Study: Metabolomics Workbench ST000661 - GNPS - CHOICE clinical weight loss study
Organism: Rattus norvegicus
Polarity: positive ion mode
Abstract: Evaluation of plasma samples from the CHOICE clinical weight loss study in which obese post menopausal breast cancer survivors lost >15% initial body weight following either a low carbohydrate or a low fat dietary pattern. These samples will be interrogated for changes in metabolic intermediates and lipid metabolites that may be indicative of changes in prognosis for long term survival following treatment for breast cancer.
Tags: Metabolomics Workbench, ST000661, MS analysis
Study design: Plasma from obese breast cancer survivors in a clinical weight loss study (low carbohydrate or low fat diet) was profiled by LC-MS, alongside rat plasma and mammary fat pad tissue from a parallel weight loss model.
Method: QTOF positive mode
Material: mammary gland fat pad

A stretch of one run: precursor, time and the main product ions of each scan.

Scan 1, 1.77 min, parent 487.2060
#ProductMz, I(rel)
487.2046, 999
445.0134, 50
427.1339, 39
427.0138, 275
324.9063, 56
293.1730, 45
233.0079, 22
232.9843, 445
148.8874, 135
146.8747, 46

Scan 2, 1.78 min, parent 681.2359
#ProductMz, I(rel)
681.2364, 909
621.0414, 184
603.0432, 74
603.0156, 54
487.2047, 51
445.0243, 173
427.0129, 999
324.9060, 155
232.9858, 57

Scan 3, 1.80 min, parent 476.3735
#ProductMz, I(rel)
476.3725, 999
459.2734, 25
441.3193, 32
433.2341, 182
415.2207, 64
313.2745, 98
144.1046, 26
133.1002, 14
120.9675, 22
85.0299, 23

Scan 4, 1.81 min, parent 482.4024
#ProductMz, I(rel)
482.4037, 873
465.3678, 999
447.3474, 197
429.3376, 130
341.2943, 675
341.2688, 448
340.2929, 165
339.2883, 199
283.1751, 106
133.0857, 71

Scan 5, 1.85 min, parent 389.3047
#ProductMz, I(rel)
389.3066, 46
371.0534, 199
348.1930, 55
329.2164, 73
195.0354, 999
134.9789, 50
116.9681, 398

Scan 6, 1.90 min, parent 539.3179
#ProductMz, I(rel)
539.3235, 315
508.7561, 506
481.3435, 999
481.2658, 463
457.2133, 204
345.2071, 225
345.1940, 209
235.0777, 589
195.0360, 432
177.0287, 203

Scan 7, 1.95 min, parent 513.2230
#ProductMz, I(rel)
513.2249, 999
457.1490, 50
393.1059, 11
319.1931, 172
250.9989, 15
250.9908, 13
232.9821, 244
148.8900, 25
146.8716, 12

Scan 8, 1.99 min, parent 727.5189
#ProductMz, I(rel)
727.5196, 999
667.4526, 28
533.3431, 46
465.2888, 47
447.2782, 641
403.2890, 163
385.2780, 33
319.1929, 28

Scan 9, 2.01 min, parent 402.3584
#ProductMz, I(rel)
402.3576, 999
320.1994, 106
283.2627, 981

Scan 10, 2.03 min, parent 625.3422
#ProductMz, I(rel)
625.3424, 588
431.3125, 999
217.0170, 420

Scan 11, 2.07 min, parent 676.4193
#ProductMz, I(rel)
676.4161, 999
617.3423, 136
616.3539, 31
616.1758, 171
557.2758, 31
557.1656, 16
493.3493, 110
482.3633, 33
433.2934, 52
184.0723, 23

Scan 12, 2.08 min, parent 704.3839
#ProductMz, I(rel)
510.3541, 999
509.3703, 43
492.3554, 45
184.0726, 134

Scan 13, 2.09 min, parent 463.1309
#ProductMz, I(rel)
463.1275, 79
445.1185, 76
371.1025, 235
355.0693, 272
297.0829, 422
281.0512, 999
267.0001, 138
223.0633, 623
207.0319, 373
149.0441, 97

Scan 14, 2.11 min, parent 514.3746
#ProductMz, I(rel)
455.3387, 104
455.3100, 999
399.3652, 97
369.2048, 117
331.3162, 199
320.2066, 189
232.9852, 99
184.0725, 192
131.0059, 125
104.1072, 112

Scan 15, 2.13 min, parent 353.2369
#ProductMz, I(rel)
353.2350, 999
336.3022, 350
335.3176, 56
335.2917, 56
300.2733, 44
293.0052, 156
232.9827, 139
148.8903, 54
95.0872, 49
81.0711, 62

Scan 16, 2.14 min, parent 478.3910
#ProductMz, I(rel)
478.3891, 999
461.3592, 89
460.3572, 139
460.3468, 79
443.3504, 117
442.3609, 58
418.3412, 95
416.3427, 76
267.0014, 91
161.0957, 94

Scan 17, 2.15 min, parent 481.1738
#ProductMz, I(rel)
464.1311, 522
372.1016, 550
356.0696, 452
298.0819, 535
282.0515, 999
281.0506, 632
224.0638, 580
223.0625, 656
208.0316, 305
207.0317, 368

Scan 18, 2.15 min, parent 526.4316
#ProductMz, I(rel)
526.4385, 648
509.4129, 421
508.3763, 125
508.3021, 241
421.2722, 298
341.3053, 660
327.1991, 216
186.0772, 362
185.0773, 344
184.0742, 999

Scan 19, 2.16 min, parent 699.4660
#ProductMz, I(rel)
697.1545, 65
681.3715, 191
639.2561, 124
639.1570, 93
439.3430, 999
369.2114, 825
345.2106, 297
319.1949, 131
195.0346, 145
184.0743, 299

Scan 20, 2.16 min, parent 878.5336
#ProductMz, I(rel)
878.5428, 999
860.5351, 133
842.5158, 18
718.4382, 28
718.4099, 11
390.0760, 12
389.0611, 16
371.0689, 8
195.0336, 12
184.0726, 113

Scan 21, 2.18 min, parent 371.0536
#ProductMz, I(rel)
371.0570, 482
355.0696, 999
329.0063, 100
281.0485, 130
266.9987, 688
265.0193, 93
250.9670, 157
195.0364, 436
116.9676, 246
73.0500, 105

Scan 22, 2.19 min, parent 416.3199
#ProductMz, I(rel)
416.3172, 999
370.3114, 89
368.3131, 421
314.2099, 99
304.0861, 97
297.2825, 136
296.1997, 329
283.2604, 99
150.0592, 686
133.0307, 214

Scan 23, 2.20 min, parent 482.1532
#ProductMz, I(rel)
465.1394, 513
373.0975, 695
371.1094, 347
357.0646, 507
299.0800, 609
283.0503, 999
281.0505, 632
225.0624, 523
223.0648, 635
207.0322, 342

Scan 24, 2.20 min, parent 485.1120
#ProductMz, I(rel)
485.1141, 999
427.0074, 105

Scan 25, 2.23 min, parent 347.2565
#ProductMz, I(rel)
347.2551, 999
330.0285, 86
329.2400, 172
301.2064, 41
269.9659, 78
249.1128, 37
59.0624, 9

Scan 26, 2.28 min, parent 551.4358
#ProductMz, I(rel)
551.4325, 735
491.2667, 62
491.2281, 295
490.2352, 91
487.2810, 52
341.3068, 80
313.2054, 133
295.1938, 999
294.2841, 56
232.9817, 43

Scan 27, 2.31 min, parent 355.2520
#ProductMz, I(rel)
337.2746, 56
313.2052, 102
296.1981, 62
295.1944, 999
263.2365, 100
245.2265, 60

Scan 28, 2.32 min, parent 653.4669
#ProductMz, I(rel)
635.4277, 382
611.4185, 148
594.3284, 84
593.4102, 999
552.4383, 330
540.0717, 139
468.3794, 275
296.1981, 110
295.1950, 181
184.0735, 144

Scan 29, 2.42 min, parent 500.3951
#ProductMz, I(rel)
500.3992, 502
325.3100, 999
307.3025, 360
289.2901, 256
213.1852, 200
199.1668, 135
176.0905, 97
171.1415, 106
169.1933, 133
167.1463, 141

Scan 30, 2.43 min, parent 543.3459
#ProductMz, I(rel)
543.3458, 999
513.8097, 58
506.3591, 177
506.2918, 33
459.2200, 53
447.2171, 17
341.3070, 34
240.0988, 16
162.9472, 22
104.1080, 111

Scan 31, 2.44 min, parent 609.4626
#ProductMz, I(rel)
609.4629, 999
607.4477, 81
551.3888, 98
549.2633, 98
524.3781, 88
415.2102, 172
185.0782, 103
184.0725, 797
104.1093, 113
86.0984, 100

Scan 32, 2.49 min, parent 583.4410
#ProductMz, I(rel)
525.3750, 999
524.3719, 102
507.3632, 54
219.1735, 113
184.0726, 101

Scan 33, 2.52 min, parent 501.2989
#ProductMz, I(rel)
501.3006, 999
479.7832, 111
477.2196, 51
459.2184, 285
346.9542, 52
341.3071, 185
321.2083, 107
290.9336, 148
192.9564, 88
136.9315, 73

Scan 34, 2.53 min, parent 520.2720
#ProductMz, I(rel)
520.2730, 999
503.2271, 42
489.7497, 62
477.2325, 121
459.2167, 586
459.1502, 35
377.0875, 61
195.0394, 36
192.9589, 36
136.9315, 37

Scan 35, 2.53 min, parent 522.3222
#ProductMz, I(rel)
522.3236, 999
506.3557, 261
500.8021, 539
491.7977, 416
477.2433, 144
477.2240, 255
461.2192, 153
459.2167, 590
184.0730, 334
104.1085, 152

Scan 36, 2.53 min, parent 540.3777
#ProductMz, I(rel)
540.3774, 999
538.6969, 38
523.4185, 231
522.3738, 38
499.2544, 92
482.3227, 408
480.2103, 36
372.2359, 85
341.3084, 151
59.0638, 107

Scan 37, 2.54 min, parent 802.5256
#ProductMz, I(rel)
802.5190, 999
784.5276, 42
784.4736, 36
742.4988, 48
742.2746, 33
741.4748, 313
538.2849, 28
520.2719, 631
477.2285, 75
459.2182, 371

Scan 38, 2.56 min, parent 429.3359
#ProductMz, I(rel)
429.3356, 681
371.2267, 620
371.0570, 848
369.2326, 285
309.2112, 207
295.1938, 999
207.1009, 296
195.0359, 357
167.0718, 421
165.0922, 186

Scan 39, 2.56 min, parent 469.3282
#ProductMz, I(rel)
469.3308, 999
443.3662, 30
443.3457, 18
433.3602, 30
425.3390, 141
371.2228, 33
187.0361, 154

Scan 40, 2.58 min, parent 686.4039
#ProductMz, I(rel)
686.4051, 999
659.2881, 837
645.3182, 453
627.3600, 76
627.3253, 259
626.4547, 62
582.2397, 53
503.3355, 215
343.0093, 61
184.0743, 148

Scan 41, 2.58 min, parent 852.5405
#ProductMz, I(rel)
834.5139, 354
834.4725, 566
822.4047, 633
793.4615, 414
659.2809, 378
637.3080, 999
581.2398, 946
520.2687, 727
459.2044, 551
184.0716, 442

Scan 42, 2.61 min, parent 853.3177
#ProductMz, I(rel)
853.3177, 999
659.2888, 719
217.0177, 337

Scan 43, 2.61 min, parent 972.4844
#ProductMz, I(rel)
972.4854, 173
654.3321, 261
637.3062, 999
581.2433, 163

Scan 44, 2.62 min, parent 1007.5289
#ProductMz, I(rel)
1007.5248, 999
998.9244, 21
977.4542, 21
947.5815, 22
947.5140, 92
659.2892, 37
637.3059, 463
581.2433, 238
525.1785, 46
371.2247, 91

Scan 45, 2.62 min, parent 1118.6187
#ProductMz, I(rel)
1118.6154, 999
1110.0637, 81
974.9346, 386
974.4317, 53
957.5004, 42
800.4119, 52
659.2837, 132
482.3228, 904
464.3121, 128
341.3065, 100

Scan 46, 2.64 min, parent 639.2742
#ProductMz, I(rel)
583.2492, 999
582.2468, 305
527.1856, 256
526.1827, 129
471.1226, 54
395.0905, 48
394.0901, 56
338.0279, 51
337.0232, 40

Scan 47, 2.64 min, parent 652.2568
#ProductMz, I(rel)
637.3068, 390
583.2577, 999
583.2351, 137
581.2432, 248
527.1909, 535
471.1313, 351
395.0913, 131
394.0915, 204
384.9738, 260
338.0386, 162

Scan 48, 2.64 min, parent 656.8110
#ProductMz, I(rel)
656.8126, 45
639.3107, 999
637.3036, 382
583.2481, 396
582.2469, 97
581.2416, 137
527.1857, 91
526.1859, 46
525.1792, 42

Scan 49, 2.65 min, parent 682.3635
#ProductMz, I(rel)
682.3649, 999
637.3049, 251
581.2433, 141
525.1797, 35
469.1135, 10

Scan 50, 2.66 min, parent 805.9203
#ProductMz, I(rel)
805.9243, 937
797.4113, 999
787.5008, 54
769.3616, 100
656.2844, 202
637.3058, 858
581.2412, 412
525.1865, 122
337.0216, 53
321.2154, 61

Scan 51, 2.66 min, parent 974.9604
#ProductMz, I(rel)
974.9529, 799
659.2874, 755
654.3331, 129
639.3123, 62
638.3101, 77
637.3069, 999
581.2426, 155

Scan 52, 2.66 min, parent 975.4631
#ProductMz, I(rel)
975.4610, 999
966.9588, 38
660.2903, 376
659.2882, 813
655.3349, 50
654.3329, 146
638.3086, 493
637.3065, 920
582.2477, 86
581.2425, 168

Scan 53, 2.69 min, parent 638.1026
#ProductMz, I(rel)
582.2470, 999
581.2437, 839
526.1829, 246
525.1808, 312
470.1246, 44
469.1180, 72
394.0898, 43
393.0868, 143
338.0266, 49
337.0232, 170

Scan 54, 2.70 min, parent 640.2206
#ProductMz, I(rel)
584.2524, 999
583.2506, 395
582.2484, 49
528.1880, 217
527.1875, 145
526.1820, 44
395.0934, 65
339.0281, 54
338.0278, 40

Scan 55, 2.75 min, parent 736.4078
#ProductMz, I(rel)
736.4177, 999
733.9374, 50
676.4308, 79
553.3700, 81
542.2656, 142
428.0144, 433
427.0133, 664
324.9060, 114
100.1166, 105
100.1107, 49

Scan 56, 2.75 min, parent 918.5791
#ProductMz, I(rel)
918.5809, 999
900.5483, 53
637.3033, 492
581.2399, 175
525.1760, 29
282.2806, 53

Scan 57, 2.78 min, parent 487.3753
#ProductMz, I(rel)
427.3518, 256
427.0160, 489
399.3629, 67
301.2216, 116
293.3240, 114
293.2952, 999
287.1988, 113
219.1606, 123
165.0888, 75
137.0973, 88

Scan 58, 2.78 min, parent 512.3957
#ProductMz, I(rel)
512.3962, 999
459.3474, 64
417.3381, 55
184.0741, 82
167.0819, 26
155.0696, 33
124.9993, 22
105.1087, 31
104.1071, 121
86.1000, 19

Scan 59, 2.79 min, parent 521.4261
#ProductMz, I(rel)
521.4289, 999
503.3725, 166
461.3187, 212
461.2854, 106
461.2566, 159
165.0885, 63
116.9679, 27
104.1048, 25
59.0652, 152

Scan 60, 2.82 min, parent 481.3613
#ProductMz, I(rel)
481.3619, 999
463.3778, 145
421.2840, 41
356.0711, 114
298.0908, 23
282.0439, 102
281.0580, 34
223.0638, 40
195.0358, 105
59.0706, 21
